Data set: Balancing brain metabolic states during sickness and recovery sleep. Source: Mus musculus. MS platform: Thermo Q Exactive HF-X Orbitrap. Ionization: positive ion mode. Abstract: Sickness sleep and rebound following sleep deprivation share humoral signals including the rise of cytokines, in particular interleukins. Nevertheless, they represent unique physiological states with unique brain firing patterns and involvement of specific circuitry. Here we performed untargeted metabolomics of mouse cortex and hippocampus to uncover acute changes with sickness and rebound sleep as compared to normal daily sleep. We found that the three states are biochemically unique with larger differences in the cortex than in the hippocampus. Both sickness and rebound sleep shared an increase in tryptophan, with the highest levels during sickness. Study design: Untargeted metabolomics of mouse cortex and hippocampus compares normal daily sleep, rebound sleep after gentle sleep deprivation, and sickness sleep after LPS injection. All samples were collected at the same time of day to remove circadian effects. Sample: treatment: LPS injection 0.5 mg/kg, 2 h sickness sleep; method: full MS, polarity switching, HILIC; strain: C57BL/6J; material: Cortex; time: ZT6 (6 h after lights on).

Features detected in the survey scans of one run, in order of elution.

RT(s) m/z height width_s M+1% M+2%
77 812.543 1.1e6 6 35 18
77 651.534 1.1e6 10 50 -
77 551.334 9.7e5 7 32 -
77 834.527 8.3e5 8 52 -
77 887.564 5.5e5 6 46 -
77 902.575 5.3e5 7 53 -
77 876.559 5.1e5 7 48 -
77 762.527 5.0e5 7 48 -
77 92.948 4.6e5 6 - -
77 557.287 4.4e5 7 - -
77 469.329 4.3e5 7 - -
77 840.574 3.5e5 4 57 -
77 337.273 3.1e5 10 - -
77 808.512 3.0e5 9 - -
77 810.528 2.9e5 6 - -
77 859.532 2.7e5 8 - -
78 548.334 1.5e6 9 30 -
78 520.303 8.3e5 9 34 -
78 322.274 7.6e5 6 - -
78 530.324 6.6e5 8 - -
78 504.308 6.6e5 8 28 -
78 532.339 6.1e5 9 - -
78 562.350 4.6e5 9 36 -
78 511.303 4.3e5 7 - -
78 449.148 4.1e5 7 - -
78 554.307 3.9e5 7 - -
78 644.392 3.1e5 7 - -
78 466.175 3.0e5 6 - -
79 272.222 5.7e6 6 12 -
79 546.319 5.4e5 8 - -
79 560.334 3.6e5 7 - -
79 319.226 3.6e5 8 - -
79 305.247 3.1e5 7 - -
80 98.071 2.5e6 3 - -
80 112.087 1.2e6 4 - -
80 107.049 1.0e6 4 - -
80 140.082 7.3e5 6 - -
80 295.190 7.2e5 12 - -
80 137.082 7.0e5 8 - -
80 303.232 3.9e5 9 - -
80 297.242 3.9e5 9 - -
80 311.185 2.8e5 4 - -
81 768.553 5.9e6 7 55 10
81 776.559 5.6e6 8 57 17
81 774.543 5.0e6 6 50 -
81 790.537 4.2e6 7 46 -
81 750.543 4.0e6 7 55 -
81 766.539 3.3e6 6 51 -
81 744.553 2.3e6 8 50 -
81 724.527 1.8e6 7 46 -
81 293.191 8.1e5 10 - -
81 623.503 6.9e5 13 - -
81 836.521 4.7e5 4 - -
81 780.590 4.6e5 4 - -
81 726.543 4.2e5 4 - -
81 285.242 2.8e5 7 - -
82 79.495 5.0e6 7 - -
82 107.049 4.9e6 8 - -
82 663.453 3.9e6 7 45 -
82 363.191 3.6e6 8 23 -
82 178.615 3.5e6 7 - -
82 79.496 3.2e6 7 - -
82 178.617 3.1e6 7 - -
82 752.559 2.9e6 6 34 12
82 259.169 2.8e6 8 - -
82 728.558 2.8e6 7 51 -
82 740.522 2.5e6 6 39 -
82 621.310 2.2e6 6 37 -
82 178.866 1.6e6 8 - -
82 698.499 1.5e6 20 52 -
82 702.543 1.4e6 7 45 -
82 657.374 1.4e6 9 - -
82 715.502 1.0e6 4 - -
82 219.174 1.0e6 13 - -
82 79.607 1.0e6 4 - -
82 638.336 9.7e5 7 - -
82 718.537 9.4e5 7 - -
82 205.122 9.2e5 7 - -
82 601.311 9.1e5 6 - -
82 163.112 7.9e5 6 - -
82 641.378 7.9e5 6 - -
82 417.159 7.2e5 4 - -
82 756.589 4.8e5 4 - -
82 662.572 4.4e5 6 - -
82 258.116 4.3e5 7 - -
82 193.159 3.8e5 8 - -
83 531.274 2.2e6 9 40 -
83 712.453 2.2e6 8 48 -
83 141.066 1.9e6 7 - -
83 455.181 1.7e6 7 - -
83 178.868 1.3e6 7 - -
83 746.458 1.3e6 8 - -
83 548.300 9.9e5 9 - -
83 680.480 9.2e5 8 - -
83 610.184 6.4e5 8 - -
83 674.402 5.7e5 6 - -
83 311.258 5.7e5 8 - -
84 391.284 1.8e6 7 - -
84 249.257 1.7e6 4 - -
84 343.311 1.3e6 14 - -
84 714.420 1.0e6 4 - -
84 597.556 8.8e5 6 - -
84 419.315 5.9e5 7 - -
86 199.037 4.7e6 18 - -
86 742.636 3.4e6 17 - -
86 98.984 2.9e6 17 - -
86 490.401 2.5e6 10 29 -
86 420.253 1.7e6 10 - -
86 854.568 1.7e6 9 - -
86 878.568 1.6e6 10 64 -
86 382.300 1.1e6 21 - -
86 734.605 1.1e6 11 69 -
86 399.251 1.1e6 13 - -
86 741.639 1.0e6 8 - -
86 340.357 1.0e6 16 - -
86 468.441 8.6e5 8 - -
86 576.410 7.2e5 7 - -
86 249.185 7.0e5 9 - -
86 430.389 6.5e5 7 - -
86 221.117 6.1e5 6 - -
86 403.341 5.4e5 4 - -
86 370.259 5.1e5 8 - -
87 285.293 3.6e6 7 - -
87 133.064 2.1e6 6 - -
87 118.065 1.5e6 7 - -
87 714.604 1.3e6 17 54 -
87 830.568 1.2e6 9 - -
87 780.553 1.1e6 17 - -
87 89.617 1.1e6 10 - -
87 339.345 9.7e5 6 - -
87 441.338 8.1e5 20 - -
87 444.441 7.8e5 7 - -
87 747.461 6.0e5 7 - -
87 89.729 4.8e5 7 - -
88 415.193 3.2e6 8 - -
88 345.274 2.2e6 11 - -
88 284.252 2.0e6 17 - -
88 84.619 1.4e6 14 - -
88 378.348 1.4e6 22 - -
88 570.282 1.4e6 11 - -
88 804.553 1.3e6 9 - -
88 253.252 1.2e6 18 - -
88 284.272 1.2e6 10 - -
88 746.569 1.2e6 16 - -
88 326.305 1.1e6 21 - -
88 223.063 1.1e6 14 - -
88 344.222 8.8e5 17 - -
88 106.065 5.8e5 8 - -
88 396.310 5.5e5 12 - -
88 89.827 4.5e5 10 - -
89 312.326 4.6e6 23 19 -
89 84.508 4.4e6 14 - -
89 390.321 2.9e6 11 37 -
89 84.509 2.6e6 13 - -
89 284.279 2.4e6 11 - -
89 381.202 2.4e6 16 28 -
89 373.295 2.1e6 6 - -
89 357.300 2.1e6 13 - -
89 265.252 1.7e6 17 - -
89 746.605 1.6e6 14 61 -
89 117.070 1.6e6 14 - -
89 435.248 1.5e6 20 - -
89 153.091 1.5e6 18 - -
89 440.409 1.3e6 11 - -
89 190.147 1.1e6 13 - -
89 473.264 1.1e6 11 - -
89 468.344 1.0e6 13 - -
89 353.266 9.7e5 6 - -
89 86.950 9.0e5 10 - -
89 453.259 8.9e5 18 - -
89 284.237 8.4e5 10 - -
89 137.132 7.3e5 25 - -
89 89.618 6.6e5 13 - -
89 86.951 5.9e5 11 - -
90 284.282 4.5e6 16 - -
90 105.070 3.8e6 17 - -
90 108.058 2.8e6 16 - -
90 296.258 2.6e6 20 - -
90 706.537 2.3e6 14 44 -
90 83.049 2.0e6 9 - -
90 284.322 1.8e6 10 - -
90 299.258 1.8e6 13 - -
90 104.062 1.8e6 10 - -
90 190.144 1.6e6 13 - -
90 379.284 1.4e6 10 - -
90 263.237 1.3e6 12 - -
90 141.894 1.2e6 16 - -
90 256.227 1.2e6 9 - -
90 129.055 1.1e6 19 - -
90 72.043 1.1e6 17 - -
90 149.060 1.1e6 19 - -
90 781.557 1.1e6 11 - -
90 774.600 9.7e5 16 - -
90 121.101 8.6e5 21 - -
90 108.309 8.3e5 14 - -
90 84.620 7.8e5 14 - -
90 190.395 7.4e5 12 - -
90 488.358 7.3e5 7 - -
91 103.801 5.5e6 16 - -
91 103.802 4.3e6 16 - -
91 109.101 3.1e6 27 - -
91 133.065 2.9e6 12 - -
91 250.180 2.6e6 16 - -
91 846.441 2.4e6 11 - -
91 170.117 1.7e6 12 - -
91 104.052 1.5e6 13 - -
91 282.906 1.4e6 10 - -
91 285.694 1.4e6 10 - -
91 115.054 1.3e6 10 - -
91 147.065 1.1e6 13 - -
91 344.327 1.1e6 29 - -
91 125.096 1.1e6 12 - -
91 95.049 1.1e6 12 - -
91 141.895 9.2e5 18 - -
91 440.211 8.0e5 21 - -
91 85.126 6.6e5 8 - -
91 190.397 6.5e5 8 - -
91 159.065 5.8e5 4 - -
91 169.122 5.5e5 12 - -
91 81.329 4.6e5 8 - -
92 331.284 5.7e6 10 17 -
92 313.273 5.5e6 18 19 -
92 381.297 4.2e6 23 - -
92 397.201 4.0e6 13 27 -
92 348.310 3.4e6 17 27 -
92 71.323 3.1e6 20 - -
92 136.084 2.5e6 14 - -
92 441.208 2.5e6 21 31 -
92 71.324 2.5e6 20 - -
92 243.183 2.4e6 14 - -
92 285.288 2.4e6 14 - -
92 108.059 2.2e6 14 - -
92 104.053 1.3e6 13 - -
92 285.279 1.3e6 8 - -
92 81.070 1.2e6 20 - -
92 299.149 1.0e6 20 - -
92 361.322 1.0e6 23 - -
92 331.186 1.0e6 6 - -
92 239.237 1.0e6 14 - -
92 432.168 8.7e5 16 - -
92 460.269 8.0e5 9 - -
92 375.310 7.5e5 9 - -
92 142.123 7.0e5 21 - -
93 270.279 4.3e6 19 23 -
93 415.228 4.0e6 17 - -
93 295.117 3.8e6 14 - -
93 297.290 3.0e6 19 - -
93 226.180 3.0e6 18 - -
93 270.243 2.4e6 9 - -
93 565.566 2.0e6 20 - -
93 404.206 1.6e6 10 - -
93 458.234 1.6e6 19 - -
93 312.253 1.5e6 14 - -
93 432.163 1.3e6 11 - -
93 302.324 1.3e6 19 - -
93 614.571 1.1e6 14 - -
93 276.232 1.1e6 14 - -
93 415.187 9.8e5 12 - -
93 212.201 9.0e5 18 - -
93 108.310 7.5e5 12 - -
93 279.232 7.0e5 28 - -
93 211.169 6.9e5 14 - -
93 257.261 6.7e5 16 - -
93 484.230 6.3e5 8 - -
94 284.306 5.3e6 14 - -
94 642.602 4.3e6 18 39 -
94 300.290 2.7e6 13 - -
94 244.191 2.2e6 14 - -
94 260.186 1.9e6 11 - -
94 415.232 1.9e6 17 - -
94 387.180 1.8e6 10 - -
94 103.054 1.7e6 14 - -
94 518.274 1.6e6 14 - -
94 387.193 1.6e6 11 - -
94 511.519 1.6e6 10 40 -
94 123.117 1.5e6 17 - -
94 254.248 1.4e6 19 - -
94 566.570 1.3e6 11 - -
94 71.073 1.3e6 7 - -
94 847.445 1.3e6 11 - -
94 111.080 1.1e6 11 - -
94 402.338 9.8e5 27 - -
94 92.058 9.2e5 17 - -
94 703.574 8.5e5 10 - -
94 332.279 7.0e5 16 - -
94 416.283 7.0e5 14 - -
94 93.070 6.7e5 26 - -
96 729.590 4.9e6 18 48 -
96 268.190 4.7e6 12 - -
96 228.232 3.2e6 13 - -
96 285.307 1.9e6 21 - -
96 263.127 1.4e6 19 - -
96 242.211 1.4e6 14 - -
96 123.080 1.3e6 19 - -
96 280.264 1.2e6 7 - -
96 798.531 9.6e5 16 67 -
96 109.065 9.4e5 21 - -
96 139.112 8.3e5 9 - -
96 163.075 7.8e5 39 - -
96 314.269 7.2e5 10 - -
96 256.297 6.9e5 17 - -
96 243.684 6.9e5 11 - -
96 99.044 6.9e5 13 - -
96 595.613 6.0e5 10 - -
97 284.335 5.6e6 15 - -
97 228.196 5.5e6 13 17 -
97 731.606 3.9e6 19 53 -
97 743.639 1.7e6 22 - -
97 316.284 1.7e6 19 - -
97 415.283 1.5e6 21 - -
97 111.044 1.3e6 14 - -
97 209.154 1.1e6 17 - -
97 129.091 8.0e5 428 - -
97 466.329 7.8e5 13 - -
97 231.170 7.0e5 9 - -
97 530.324 6.3e5 11 - -
97 173.096 6.1e5 8 - -
97 298.293 4.2e5 11 - -
98 464.313 3.1e6 13 - -
98 200.201 2.5e6 15 - -
98 214.180 1.5e6 10 - -
98 158.154 1.3e6 73 - -
98 316.212 1.2e6 11 - -
98 503.296 1.2e6 6 - -
98 141.091 1.0e6 15 - -
98 594.376 9.1e5 13 - -
98 650.438 8.4e5 10 - -
98 97.065 8.4e5 28 - -
98 517.429 7.6e5 22 - -
98 301.293 7.1e5 11 - -
98 622.407 5.7e5 14 - -
98 113.060 5.0e5 13 - -
98 740.521 3.5e5 9 - -
99 188.164 3.9e6 12 - -
99 95.085 2.9e6 28 - -
99 230.211 2.6e6 16 - -
99 284.259 2.5e6 30 - -
99 200.164 1.5e6 12 - -
99 580.360 1.4e6 13 - -
99 242.248 1.3e6 17 - -
99 226.216 9.6e5 17 - -
99 292.175 8.7e5 9 - -
99 741.639 7.0e5 12 - -
99 145.101 6.5e5 17 - -
100 480.308 2.9e6 13 28 -
100 198.185 1.3e6 9 - -
100 274.201 1.3e6 10 - -
100 186.149 9.5e5 13 - -
100 169.086 8.7e5 13 - -
100 212.164 7.7e5 6 - -
100 216.069 7.3e5 6 - -
101 448.342 4.1e6 10 27 -
101 502.292 2.2e6 11 - -
101 482.324 2.1e6 15 25 -
101 428.373 1.6e6 8 - -
101 438.297 8.2e5 10 - -
101 465.316 7.7e5 10 - -
101 169.122 5.3e5 9 - -
101 278.160 5.3e5 7 - -
101 432.279 3.8e5 6 - -
102 550.386 1.6e6 11 - -
102 347.221 9.7e5 8 - -
102 101.060 7.5e5 34 - -
102 183.102 6.5e5 20 - -
102 165.091 3.6e5 13 - -
103 568.339 5.3e6 11 37 -
103 133.065 1.2e6 8 - -
103 388.254 7.8e5 7 - -
103 171.138 4.7e5 64 - -
103 506.359 4.2e5 7 - -
104 424.342 2.7e6 10 32 -
104 220.110 2.6e6 8 - -
104 122.096 1.8e6 8 - -
104 158.096 1.1e6 9 - -
104 268.263 9.9e5 15 - -
104 260.222 8.0e5 10 - -
104 546.355 5.3e5 7 - -
106 544.339 6.0e6 9 32 -
106 172.133 4.7e6 11 - -
106 420.259 4.1e6 7 23 -
106 206.175 3.6e6 9 - -
106 184.073 2.9e6 12 - -
106 256.131 2.6e6 6 - -
106 520.340 2.2e6 8 31 -
106 344.228 1.0e6 6 - -
106 480.344 9.6e5 9 - -
106 360.060 8.9e5 6 - -
106 510.355 8.1e5 8 - -
106 232.191 6.8e5 13 - -
106 518.322 5.0e5 7 - -
106 130.587 4.2e5 4 - -
107 185.128 2.4e6 6 - -
107 300.201 1.3e6 8 - -
107 283.175 1.3e6 6 - -
107 124.083 1.3e6 7 - -
107 346.222 1.1e6 4 - -
107 253.154 7.9e5 15 - -
107 108.081 7.1e5 7 - -
107 230.248 7.0e5 4 - -
107 482.360 6.1e5 4 - -
